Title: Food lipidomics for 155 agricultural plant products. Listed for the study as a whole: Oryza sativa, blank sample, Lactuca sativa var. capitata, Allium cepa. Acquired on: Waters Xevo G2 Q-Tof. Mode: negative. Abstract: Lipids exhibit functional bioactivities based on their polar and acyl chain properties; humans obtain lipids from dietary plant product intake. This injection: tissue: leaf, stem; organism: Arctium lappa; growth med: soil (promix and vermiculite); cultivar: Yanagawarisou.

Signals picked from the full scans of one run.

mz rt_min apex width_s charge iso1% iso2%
825.623 5.53 3.2e2 5 - - -
1011.554 5.53 2.5e2 5 - - -
1041.575 5.55 2.7e2 2 - - -
1021.552 5.55 2.3e2 5 - - -
199.808 5.55 2.1e2 10 - - -
936.536 5.55 1.8e2 4 - - -
961.544 5.56 5.1e2 6 - - -
1003.551 5.56 4.9e2 4 1 96 -
1424.975 5.56 3.1e2 4 - - -
1082.404 5.56 2.6e2 6 - - -
1002.557 5.56 2.5e2 4 - - -
219.844 5.56 2.3e2 6 - - -
1423.956 5.56 1.7e2 4 - - -
1009.525 5.56 1.6e2 5 - - -
879.630 5.56 1.6e2 7 - - -
1051.508 5.58 6.4e2 5 - - -
1053.512 5.58 4.9e2 4 - - -
1009.590 5.58 3.4e2 5 - - -
320.715 5.58 3.1e2 7 - - -
826.640 5.58 2.2e2 6 - - -
672.462 5.59 3.0e2 10 - - -
1031.557 5.59 2.7e2 6 - - -
142.884 5.59 2.6e2 10 - - -
1079.410 5.59 1.9e2 7 - - -
873.674 5.61 5.3e2 5 - - -
1007.525 5.61 3.7e2 4 - - -
701.605 5.61 3.5e2 4 - - -
702.611 5.61 2.7e2 2 - - -
533.457 5.61 2.3e2 9 - - -
197.812 5.62 6.5e2 4 - - -
991.495 5.62 5.5e2 3 - - -
585.489 5.62 4.9e2 6 - - -
714.617 5.62 4.0e2 3 - - -
996.556 5.62 2.2e2 5 - - -
624.484 5.63 6.9e2 4 1 18 -
896.639 5.63 2.1e2 5 - - -
705.596 5.63 2.0e2 3 - - -
842.586 5.63 5.1e2 7 - - -
862.654 5.63 3.1e2 6 - - -
875.629 5.63 1.6e2 4 - - -
637.591 5.65 6.1e2 4 - - -
515.440 5.65 4.6e2 5 - - -
557.452 5.65 3.0e2 7 - - -
158.977 5.65 1.9e2 7 - - -
756.651 5.67 3.5e2 6 - - -
740.637 5.67 3.3e2 4 - - -
683.620 5.67 2.7e2 4 - - -
516.464 5.67 2.6e2 5 - - -
895.670 5.67 1.8e2 7 - - -
860.470 5.67 1.7e2 9 - - -
768.632 5.69 3.4e2 5 - - -
1079.736 5.69 2.8e2 5 - - -
1399.216 5.69 2.3e2 4 - - -
713.603 5.69 1.8e2 7 - - -
770.629 5.71 5.2e2 6 - - -
799.615 5.71 3.7e2 5 - - -
682.621 5.71 6.6e2 5 - - -
887.652 5.71 4.6e2 10 - - -
169.881 5.72 2.0e2 3 - - -
486.466 5.73 2.6e2 4 - - -
687.593 5.73 2.6e2 9 - - -
180.842 5.74 6.6e2 4 - - -
1051.738 5.74 3.0e2 5 - - -
571.357 5.74 1.6e2 5 - - -
573.489 5.75 4.7e2 4 - - -
1295.131 5.75 4.0e2 3 1 80 -
779.595 5.75 3.8e2 3 - - -
142.880 5.75 3.4e2 4 - - -
843.607 5.75 2.4e2 3 - - -
136.050 5.75 1.5e2 9 - - -
838.616 5.76 4.1e2 2 - - -
910.668 5.76 2.9e2 4 - - -
197.805 5.76 2.2e2 4 - - -
847.854 5.76 2.0e2 5 - - -
322.712 5.77 2.6e2 4 - - -
504.450 5.77 2.0e2 3 - - -
984.683 5.78 4.4e2 3 - - -
1073.732 5.78 3.9e2 5 - - -
100.933 5.78 2.9e2 4 - - -
910.600 5.78 2.0e2 3 - - -
830.589 5.78 1.9e2 7 - - -
860.639 5.78 1.5e2 4 - - -
587.506 5.79 4.7e2 2 - - -
918.709 5.79 4.7e2 3 - - -
559.483 5.79 4.6e2 3 - - -
960.700 5.79 3.4e2 4 - - -
826.633 5.79 3.2e2 5 - - -
828.583 5.79 2.2e2 3 - - -
134.037 5.79 1.8e2 4 - - -
137.038 5.79 1.6e2 6 - - -
1063.711 5.79 1.9e2 4 - - -
694.466 5.79 1.8e2 3 - - -
503.445 5.80 5.8e2 5 - - -
802.570 5.81 3.5e2 1 - - -
952.517 5.81 3.2e2 2 - - -
868.609 5.81 2.8e2 2 - - -
951.522 5.81 2.5e2 3 - - -
195.814 5.81 2.2e2 3 - - -
861.624 5.81 1.9e2 4 - - -
883.654 5.81 4.3e2 1 - - -
918.735 5.81 1.7e2 2 - - -
838.633 5.82 4.3e2 2 - - -
1070.715 5.82 3.4e2 5 - - -
880.606 5.82 2.2e2 2 - - -
123.059 5.82 1.5e2 3 - - -
859.630 5.82 5.3e2 4 - - -
742.614 5.82 1.9e2 4 - - -
137.011 5.82 1.5e2 3 - - -
1081.752 5.82 6.1e2 3 1 26 -
814.613 5.82 4.5e2 2 - - -
883.668 5.82 3.9e2 2 - - -
561.481 5.82 3.3e2 2 - - -
670.454 5.82 2.4e2 4 - - -
691.435 5.82 2.4e2 6 - - -
541.461 5.82 2.0e2 2 - - -
1003.753 5.82 1.5e2 2 - - -
1069.717 5.83 4.8e2 4 - - -
1008.746 5.83 3.2e2 3 - - -
901.538 5.83 2.3e2 4 - - -
571.478 5.83 2.1e2 3 - - -
1148.726 5.83 1.7e2 2 - - -
940.553 5.83 1.7e2 5 - - -
1069.702 5.83 6.6e2 4 - - -
1131.689 5.83 3.5e2 3 - - -
1096.745 5.83 3.2e2 4 - - -
478.431 5.83 2.7e2 3 - - -
770.642 5.83 1.8e2 2 - - -
800.615 5.84 4.7e2 4 - - -
688.598 5.84 2.0e2 4 - - -
820.536 5.84 1.5e2 2 - - -
883.653 5.84 4.4e2 2 - - -
848.635 5.84 3.9e2 2 - - -
669.458 5.84 3.5e2 3 - - -
197.808 5.84 3.1e2 5 - - -
890.680 5.84 2.3e2 2 - - -
182.833 5.84 2.0e2 2 - - -
752.653 5.84 1.8e2 2 - - -
748.645 5.84 1.8e2 2 - - -
1007.728 5.85 3.1e2 4 - - -
548.478 5.85 4.6e2 2 - - -
843.599 5.85 3.4e2 2 - - -
1096.724 5.85 3.1e2 5 - - -
768.648 5.85 2.3e2 3 - - -
673.482 5.85 2.1e2 4 - - -
801.624 5.85 3.1e2 1 - - -
735.547 5.85 2.8e2 4 - - -
953.676 5.85 2.6e2 2 - - -
565.516 5.86 6.0e2 3 - - -
859.649 5.86 5.4e2 3 - - -
657.534 5.86 3.7e2 2 - - -
711.619 5.86 3.4e2 2 - - -
951.504 5.86 2.6e2 3 - - -
1132.722 5.86 2.4e2 3 - - -
849.600 5.86 2.1e2 2 - - -
698.633 5.86 4.2e2 4 - - -
797.605 5.86 3.7e2 3 - - -
872.632 5.86 2.8e2 1 - - -
541.465 5.87 5.7e2 2 - - -
847.624 5.87 4.4e2 3 - - -
912.664 5.87 2.8e2 3 - - -
520.511 5.88 4.8e2 7 - - -
672.463 5.88 4.3e2 6 - - -
160.841 5.88 1.5e2 5 - - -
629.515 5.88 6.2e2 2 - - -
548.471 5.88 5.9e2 4 - - -
896.653 5.88 4.1e2 3 - - -
824.620 5.88 4.0e2 3 - - -
842.618 5.88 3.9e2 2 - - -
871.652 5.88 3.1e2 2 - - -
917.702 5.88 2.9e2 3 - - -
697.472 5.88 1.9e2 2 - - -
848.632 5.88 1.7e2 2 - - -
767.643 5.88 1.6e2 2 - - -
109.042 5.89 6.3e2 3 - - -
669.452 5.89 6.3e2 3 - - -
870.613 5.89 5.1e2 2 - - -
890.669 5.89 3.4e2 4 - - -
320.715 5.89 2.8e2 4 - - -
798.606 5.89 2.5e2 5 - - -
766.670 5.89 3.0e2 4 - - -
778.618 5.89 1.8e2 2 - - -
849.614 5.89 1.8e2 3 - - -
477.425 5.90 4.3e2 5 1 48 -
197.805 5.90 2.3e2 4 - - -
1081.744 5.90 1.9e2 3 - - -
770.653 5.90 1.8e2 3 - - -
485.282 5.90 2.9e2 5 - - -
896.683 5.90 1.7e2 3 - - -
953.522 5.90 1.7e2 2 - - -
693.450 5.91 6.6e2 17 - - -
741.649 5.91 6.1e2 5 - - -
695.643 5.91 5.7e2 3 - - -
913.679 5.91 4.5e2 4 - - -
895.663 5.91 4.2e2 5 - - -
736.650 5.91 3.2e2 4 1 54 -
782.626 5.91 3.2e2 6 - - -
124.052 5.91 1.8e2 3 - - -
868.631 5.91 1.7e2 4 - - -
732.610 5.91 3.7e2 4 - - -
871.617 5.91 2.8e2 4 - - -
